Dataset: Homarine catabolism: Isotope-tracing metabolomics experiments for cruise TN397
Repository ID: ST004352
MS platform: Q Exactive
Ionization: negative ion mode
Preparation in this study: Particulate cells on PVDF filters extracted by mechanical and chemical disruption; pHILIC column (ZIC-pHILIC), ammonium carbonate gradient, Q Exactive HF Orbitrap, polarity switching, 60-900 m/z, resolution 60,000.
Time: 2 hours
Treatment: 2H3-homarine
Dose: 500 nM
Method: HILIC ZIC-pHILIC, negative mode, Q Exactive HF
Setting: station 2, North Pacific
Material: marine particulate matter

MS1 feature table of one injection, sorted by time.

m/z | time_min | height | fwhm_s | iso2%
135.944 | 20.21 | 3.2e5 | 242 | -
68.024 | 20.22 | 4.6e4 | 11 | -
76.987 | 20.24 | 4.9e5 | 7 | -
213.074 | 20.27 | 8.3e4 | 16 | -
107.037 | 20.27 | 8.2e4 | 28 | -
94.037 | 20.29 | 4.6e4 | 37 | -
61.017 | 20.32 | 5.6e5 | 6 | -
96.008 | 20.35 | 1.2e5 | 9 | -
112.051 | 20.35 | 5.4e4 | 18 | -
170.047 | 20.35 | 5.0e4 | 6 | -
165.041 | 20.35 | 4.9e4 | 35 | -
226.073 | 20.35 | 4.7e4 | 11 | -
76.987 | 20.37 | 5.7e5 | 6 | -
121.059 | 20.37 | 5.8e4 | 52 | -
136.014 | 20.37 | 4.8e4 | 8 | -
137.940 | 20.38 | 1.4e5 | 138 | -
61.027 | 20.38 | 8.7e4 | 6 | -
61.037 | 20.41 | 7.0e4 | 9 | -
61.115 | 20.43 | 2.2e5 | 13 | -
61.002 | 20.46 | 1.0e5 | 6 | -
155.045 | 20.47 | 5.4e4 | 14 | -
222.930 | 20.49 | 6.1e4 | 50 | -
283.265 | 20.49 | 5.4e4 | 29 | -
129.091 | 20.51 | 1.6e5 | 464 | -
103.039 | 20.51 | 5.9e4 | 37 | -
92.013 | 20.51 | 5.2e4 | 35 | -
132.983 | 20.52 | 5.6e5 | 144 | -
61.027 | 20.52 | 9.3e4 | 12 | -
156.942 | 20.54 | 6.1e4 | 99 | -
144.975 | 20.55 | 4.6e4 | 10 | -
61.027 | 20.63 | 9.1e4 | 5 | -
168.041 | 20.65 | 5.7e4 | 16 | -
66.009 | 20.66 | 5.7e5 | 9 | -
105.045 | 20.66 | 5.7e5 | 16 | -
121.051 | 20.66 | 5.2e5 | 26 | -
90.009 | 20.66 | 5.0e5 | 17 | -
107.024 | 20.66 | 5.0e5 | 27 | -
110.035 | 20.66 | 4.9e5 | 57 | -
111.055 | 20.66 | 4.2e5 | 144 | -
149.046 | 20.66 | 2.5e5 | 18 | -
140.046 | 20.66 | 1.8e5 | 19 | -
98.035 | 20.66 | 1.6e5 | 8 | -
166.062 | 20.66 | 1.5e5 | 5 | -
135.055 | 20.66 | 1.4e5 | 18 | -
119.060 | 20.66 | 1.2e5 | 7 | -
216.089 | 20.66 | 1.2e5 | 7 | -
112.039 | 20.66 | 1.1e5 | 15 | -
84.027 | 20.66 | 1.1e5 | 11 | -
174.067 | 20.66 | 1.0e5 | 5 | -
117.020 | 20.66 | 9.3e4 | 13 | -
158.046 | 20.66 | 9.0e4 | 21 | -
147.030 | 20.66 | 8.7e4 | 7 | -
185.083 | 20.66 | 7.7e4 | 10 | -
119.035 | 20.66 | 6.2e4 | 9 | -
172.051 | 20.66 | 5.7e4 | 7 | -
199.062 | 20.66 | 5.6e4 | 15 | -
96.019 | 20.66 | 5.4e4 | 26 | -
178.073 | 20.66 | 5.1e4 | 10 | -
232.084 | 20.66 | 5.1e4 | 7 | -
207.088 | 20.66 | 4.9e4 | 14 | -
83.032 | 20.66 | 4.4e4 | 17 | -
118.040 | 20.68 | 5.0e5 | 59 | -
116.024 | 20.68 | 2.4e5 | 18 | -
119.024 | 20.68 | 2.4e5 | 7 | -
146.071 | 20.68 | 1.5e5 | 28 | -
107.037 | 20.68 | 8.8e4 | 20 | -
210.078 | 20.68 | 8.1e4 | 7 | -
185.046 | 20.68 | 5.8e4 | 15 | -
203.057 | 20.68 | 5.8e4 | 21 | -
123.030 | 20.68 | 5.7e4 | 10 | -
167.057 | 20.68 | 5.6e4 | 16 | -
241.084 | 20.68 | 5.0e4 | 9 | -
137.071 | 20.68 | 4.6e4 | 8 | -
229.084 | 20.69 | 5.0e4 | 14 | -
96.959 | 20.72 | 5.1e5 | 4 | -
80.964 | 20.74 | 5.9e5 | 7 | -
61.017 | 20.74 | 4.4e5 | 8 | -
61.998 | 20.74 | 1.1e5 | 17 | -
61.027 | 20.76 | 6.2e4 | 8 | -
61.002 | 20.79 | 2.5e5 | 5 | -
122.071 | 20.80 | 5.8e4 | 36 | -
228.070 | 20.83 | 4.6e4 | 17 | -
61.036 | 20.85 | 1.3e5 | 34 | -
61.009 | 20.85 | 1.1e5 | 26 | -
61.043 | 20.85 | 4.9e4 | 12 | -
122.035 | 20.88 | 4.8e5 | 5 | -
61.001 | 20.90 | 3.7e5 | 6 | -
214.081 | 20.90 | 8.0e4 | 17 | -
114.055 | 20.94 | 4.5e4 | 29 | -
61.009 | 20.96 | 1.1e5 | 6 | -
115.029 | 20.96 | 8.9e4 | 9 | -
225.089 | 20.99 | 5.3e4 | 33 | -
61.115 | 21.00 | 2.5e5 | 14 | -
61.027 | 21.00 | 7.7e4 | 9 | -
147.056 | 21.00 | 6.7e4 | 16 | -
123.038 | 21.00 | 6.0e4 | 7 | -
155.036 | 21.00 | 5.6e4 | 23 | -
68.024 | 21.00 | 5.4e4 | 25 | -
214.082 | 21.02 | 5.7e4 | 6 | -
122.024 | 21.02 | 5.2e4 | 39 | -
146.046 | 21.02 | 4.4e4 | 10 | -
141.066 | 21.05 | 5.1e4 | 36 | -
80.024 | 21.05 | 4.9e4 | 64 | -
115.006 | 21.05 | 4.8e4 | 34 | -
99.008 | 21.05 | 4.8e4 | 25 | -
93.000 | 21.07 | 8.5e4 | 64 | -
61.009 | 21.08 | 1.3e5 | 13 | -
109.941 | 21.08 | 7.0e4 | 17 | -
216.089 | 21.10 | 1.2e5 | 6 | -
148.062 | 21.10 | 7.2e4 | 21 | -
176.057 | 21.10 | 7.1e4 | 8 | -
228.089 | 21.10 | 6.6e4 | 63 | -
149.035 | 21.10 | 6.2e4 | 18 | -
241.084 | 21.10 | 4.9e4 | 6 | -
155.045 | 21.10 | 4.4e4 | 25 | -
190.062 | 21.10 | 4.4e4 | 24 | -
61.027 | 21.11 | 8.8e4 | 13 | -
187.062 | 21.13 | 2.1e5 | 18 | -
158.072 | 21.13 | 7.4e4 | 99 | -
199.062 | 21.13 | 6.2e4 | 25 | -
196.063 | 21.13 | 5.5e4 | 44 | -
103.029 | 21.13 | 5.4e4 | 14 | -
243.100 | 21.13 | 5.2e4 | 13 | -
211.074 | 21.13 | 5.1e4 | 27 | -
207.088 | 21.13 | 4.4e4 | 17 | -
82.960 | 21.16 | 5.9e4 | 58 | -
214.080 | 21.17 | 6.9e4 | 22 | -
177.041 | 21.17 | 6.0e4 | 36 | -
99.055 | 21.17 | 5.3e4 | 24 | -
164.939 | 21.17 | 4.9e4 | 60 | -
205.159 | 21.19 | 5.9e4 | 20 | -
101.023 | 21.22 | 2.3e5 | 351 | -
108.056 | 21.25 | 1.4e5 | 9 | -
92.013 | 21.25 | 7.7e4 | 7 | -
214.081 | 21.25 | 6.7e4 | 29 | -
182.057 | 21.25 | 4.5e4 | 18 | -
88.003 | 21.27 | 1.3e5 | 127 | -
61.027 | 21.28 | 1.1e5 | 45 | -
61.043 | 21.28 | 5.0e4 | 11 | -
94.004 | 21.30 | 1.3e5 | 13 | -
104.024 | 21.30 | 1.2e5 | 21 | -
96.019 | 21.30 | 6.9e4 | 34 | -
146.046 | 21.30 | 4.6e4 | 10 | -
88.039 | 21.31 | 6.7e4 | 33 | -
93.020 | 21.31 | 6.7e4 | 42 | -
228.070 | 21.31 | 4.7e4 | 26 | -
156.041 | 21.31 | 4.6e4 | 17 | -
61.017 | 21.33 | 3.5e5 | 10 | -
283.265 | 21.33 | 5.1e4 | 30 | -
122.035 | 21.38 | 4.9e5 | 5 | -
112.985 | 21.39 | 5.2e4 | 20 | -
84.008 | 21.42 | 1.7e5 | 59 | -
93.045 | 21.42 | 8.8e4 | 21 | -
80.024 | 21.42 | 7.9e4 | 6 | -
115.050 | 21.42 | 7.4e4 | 26 | -
137.054 | 21.42 | 6.9e4 | 20 | -
185.046 | 21.42 | 6.0e4 | 10 | -
211.074 | 21.42 | 5.9e4 | 18 | -
167.057 | 21.42 | 5.2e4 | 14 | -
199.073 | 21.42 | 4.4e4 | 20 | -
133.984 | 21.44 | 1.7e5 | 145 | -
121.059 | 21.44 | 4.6e4 | 9 | -
115.006 | 21.44 | 4.5e4 | 12 | -
76.987 | 21.45 | 5.0e5 | 10 | -
61.017 | 21.47 | 5.9e5 | 13 | -
99.055 | 21.48 | 6.0e4 | 31 | -
61.009 | 21.50 | 1.7e5 | 18 | -
164.065 | 21.51 | 5.8e4 | 11 | -
94.037 | 21.51 | 4.7e4 | 12 | -
164.939 | 21.51 | 4.6e4 | 49 | -
108.032 | 21.51 | 4.5e4 | 14 | -
84.044 | 21.53 | 5.6e4 | 84 | -
96.976 | 21.53 | 5.5e4 | 67 | -
61.002 | 21.55 | 2.8e5 | 5 | -
94.004 | 21.56 | 1.6e5 | 21 | -
61.009 | 21.56 | 1.1e5 | 6 | -
107.037 | 21.56 | 8.8e4 | 15 | -
123.030 | 21.56 | 6.2e4 | 62 | -
225.089 | 21.56 | 5.6e4 | 21 | -
96.044 | 21.56 | 5.4e4 | 34 | -
83.032 | 21.56 | 4.4e4 | 10 | -
96.056 | 21.58 | 1.7e5 | 24 | -
123.038 | 21.58 | 4.5e4 | 7 | -
146.055 | 21.59 | 7.5e4 | 27 | -
143.035 | 21.59 | 6.4e4 | 13 | -
155.036 | 21.61 | 6.2e4 | 27 | -
230.105 | 21.61 | 5.3e4 | 18 | -
99.008 | 21.61 | 4.6e4 | 28 | -
61.998 | 21.62 | 9.2e4 | 40 | -
61.017 | 21.64 | 4.9e5 | 5 | -
115.039 | 21.65 | 1.7e5 | 169 | -
96.959 | 21.67 | 4.1e5 | 5 | -
138.030 | 21.67 | 1.6e5 | 20 | -
148.062 | 21.67 | 5.6e4 | 35 | -
124.014 | 21.67 | 4.9e4 | 29 | -
69.016 | 21.67 | 4.8e4 | 11 | -
76.987 | 21.70 | 4.1e5 | 5 | -
146.035 | 21.70 | 2.0e5 | 23 | -
141.066 | 21.70 | 5.2e4 | 32 | -
127.014 | 21.70 | 5.0e4 | 28 | -
